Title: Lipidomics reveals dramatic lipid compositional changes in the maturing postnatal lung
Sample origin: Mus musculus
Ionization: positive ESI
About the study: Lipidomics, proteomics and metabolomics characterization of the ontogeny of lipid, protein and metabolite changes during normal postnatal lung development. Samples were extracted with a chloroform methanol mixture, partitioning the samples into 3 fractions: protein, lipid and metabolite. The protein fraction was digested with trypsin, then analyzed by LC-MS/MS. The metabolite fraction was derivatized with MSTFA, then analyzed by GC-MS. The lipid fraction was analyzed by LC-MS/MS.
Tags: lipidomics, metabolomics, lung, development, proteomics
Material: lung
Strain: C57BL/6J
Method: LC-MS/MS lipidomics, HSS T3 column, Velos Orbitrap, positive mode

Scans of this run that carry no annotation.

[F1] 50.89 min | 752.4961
short at m/z 735.425 / 716.513 / 708.168 / 694.476 / 692.617 / 690.545 / 678.578 / 677.661 / 664.526 / 650.590 / 611.516 / 569.576 / 510.365 / 496.427 / 484.113 / 482.320 / 468.383 / 185.136.
medium at m/z 693.547 / 597.493.
tall at m/z 734.523 / 184.017.

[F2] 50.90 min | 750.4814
short at m/z 707.613 / 692.429 / 652.605 / 636.770 / 622.206 / 567.572 / 565.665 / 564.743 / 512.355 / 496.296 / 478.266 / 392.238 / 390.235 / 388.339 / 387.319 / 386.230 / 364.249 / 363.243.
medium at m/z 691.308.
tall at m/z 732.508 / 609.441 / 183.976.

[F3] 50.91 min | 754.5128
short at m/z 736.529 / 733.019 / 718.503 / 711.516 / 696.445 / 694.570 / 664.549 / 650.585 / 640.592 / 623.597 / 614.589 / 599.597 / 585.604 / 571.550 / 570.697 / 535.526 / 450.396 / 425.523 / 184.882.
tall at m/z 695.457 / 613.456 / 183.964.

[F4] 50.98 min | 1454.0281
short at m/z 1436.295 / 1395.074 / 931.243 / 890.565 / 831.641 / 759.592 / 751.643 / 744.581 / 710.536.
medium at m/z 1201.900 / 1101.389 / 889.730 / 762.685 / 745.674 / 720.589 / 709.615 / 708.526 / 707.535.
tall at m/z 748.642 / 747.588 / 746.522 / 706.587.

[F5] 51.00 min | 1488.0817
short at m/z 1429.055 / 965.595 / 889.706 / 796.584 / 783.259 / 781.733 / 780.802 / 720.562 / 708.666 / 707.665.
tall at m/z 782.582 / 706.526.

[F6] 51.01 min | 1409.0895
short at m/z 886.605 / 720.590 / 717.684.
tall at m/z 889.598 / 706.552 / 703.594.

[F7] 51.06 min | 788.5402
short at m/z 729.459 / 728.492 / 604.530 / 478.335 / 450.291 / 184.017.
medium at m/z 647.466.
tall at m/z 603.512.

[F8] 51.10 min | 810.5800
short at m/z 187.080 / 124.999.
medium at m/z 186.076 / 185.075.
tall at m/z 184.072.

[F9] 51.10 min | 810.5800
short at m/z 810.585 / 792.560 / 669.550 / 187.040.
medium at m/z 186.007 / 184.988.
tall at m/z 184.029.

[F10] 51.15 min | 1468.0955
short at m/z 186.076 / 124.999.
medium at m/z 185.075.
tall at m/z 184.072.

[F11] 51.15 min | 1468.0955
short at m/z 1409.057 / 919.638 / 918.622 / 917.614 / 916.621 / 750.585 / 749.568 / 748.565 / 747.610 / 746.687.
medium at m/z 736.561 / 732.587.
tall at m/z 735.557 / 734.570 / 733.574.

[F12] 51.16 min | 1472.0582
short at m/z 1454.295 / 1413.094 / 1106.944 / 1105.542 / 949.661 / 905.590 / 889.653 / 856.603 / 851.678 / 780.648 / 767.406 / 754.653 / 752.043 / 746.517 / 734.569 / 730.442 / 720.534 / 707.565.
medium at m/z 732.597 / 706.524.
tall at m/z 766.543 / 740.566.

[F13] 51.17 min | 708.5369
short at m/z 186.076 / 124.999.
medium at m/z 185.076.
tall at m/z 184.072.

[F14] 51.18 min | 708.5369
short at m/z 185.974.
medium at m/z 185.000.
tall at m/z 184.010.

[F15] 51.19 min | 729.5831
short at m/z 185.029.
medium at m/z 712.642.
tall at m/z 184.006.

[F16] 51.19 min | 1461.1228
short at m/z 916.344 / 755.517 / 754.465 / 746.663 / 743.705 / 733.597 / 728.527.
tall at m/z 915.573 / 732.521 / 729.596.

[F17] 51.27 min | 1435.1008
short at m/z 916.483 / 889.594 / 835.748 / 746.528 / 733.562 / 729.593 / 717.594 / 706.606 / 685.597.
tall at m/z 915.582 / 732.559 / 703.575.

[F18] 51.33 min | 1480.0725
short at m/z 1421.076 / 931.559 / 930.619 / 915.683 / 857.649 / 856.608 / 817.662 / 762.590 / 749.610 / 747.575 / 746.652 / 733.612 / 730.623 / 564.664.
medium at m/z 732.574.
tall at m/z 748.551.

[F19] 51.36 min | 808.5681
short at m/z 185.991.
medium at m/z 184.991.
tall at m/z 184.011.

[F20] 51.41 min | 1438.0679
short at m/z 1379.103 / 915.664 / 889.666 / 746.556 / 720.554.
tall at m/z 732.534 / 706.547.

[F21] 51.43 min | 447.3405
short at m/z 431.001 / 429.402 / 287.936 / 149.032.
medium at m/z 307.147 / 99.079 / 85.103.
tall at m/z 289.071 / 141.053.

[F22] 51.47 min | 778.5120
short at m/z 729.081 / 595.464 / 593.567 / 591.548 / 450.460.
medium at m/z 760.507 / 719.491 / 637.518 / 623.481.
tall at m/z 184.009.

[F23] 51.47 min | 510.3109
short at m/z 492.304.
medium at m/z 510.314 / 104.106.
tall at m/z 184.072.

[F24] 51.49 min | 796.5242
short at m/z 760.525 / 737.497 / 698.645 / 664.502 / 654.749 / 653.666 / 613.550 / 579.637 / 526.339 / 478.305 / 413.114 / 361.299 / 338.405 / 314.291 / 186.120 / 185.029.
medium at m/z 436.249 / 385.346.
tall at m/z 778.559 / 655.585 / 412.248 / 184.010.

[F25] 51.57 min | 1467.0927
short at m/z 1408.103 / 918.721 / 917.648 / 916.702 / 749.536 / 748.577 / 747.588 / 746.546.
medium at m/z 735.542 / 732.581.
tall at m/z 734.564 / 733.570.

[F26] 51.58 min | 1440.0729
short at m/z 1381.107 / 918.626 / 917.577 / 916.612 / 915.678 / 891.643 / 890.631 / 889.623 / 748.660 / 746.510 / 735.539 / 722.594 / 721.610 / 720.567 / 705.567.
medium at m/z 747.663 / 732.546 / 708.530.
tall at m/z 734.546 / 733.571 / 707.530 / 706.565.

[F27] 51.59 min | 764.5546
short at m/z 746.670 / 705.540 / 624.626 / 579.653 / 524.385 / 495.344 / 480.297.
tall at m/z 623.538 / 184.064.

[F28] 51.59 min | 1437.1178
short at m/z 917.733 / 916.563 / 888.702 / 746.661 / 733.510 / 719.713.
tall at m/z 915.567 / 732.566 / 705.509.

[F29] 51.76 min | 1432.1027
short at m/z 1358.000 / 1342.938 / 1220.007 / 1121.463 / 916.517 / 857.504 / 810.793 / 808.524 / 794.562 / 732.603 / 705.644 / 703.609 / 695.709 / 681.634 / 669.421 / 308.099.
medium at m/z 1386.118 / 1373.194 / 762.609 / 700.521 / 668.726.
tall at m/z 727.625.

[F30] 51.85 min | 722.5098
short at m/z 663.505 / 387.310 / 336.162 / 185.008.
medium at m/z 704.497 / 361.246 / 184.035.
tall at m/z 362.162.
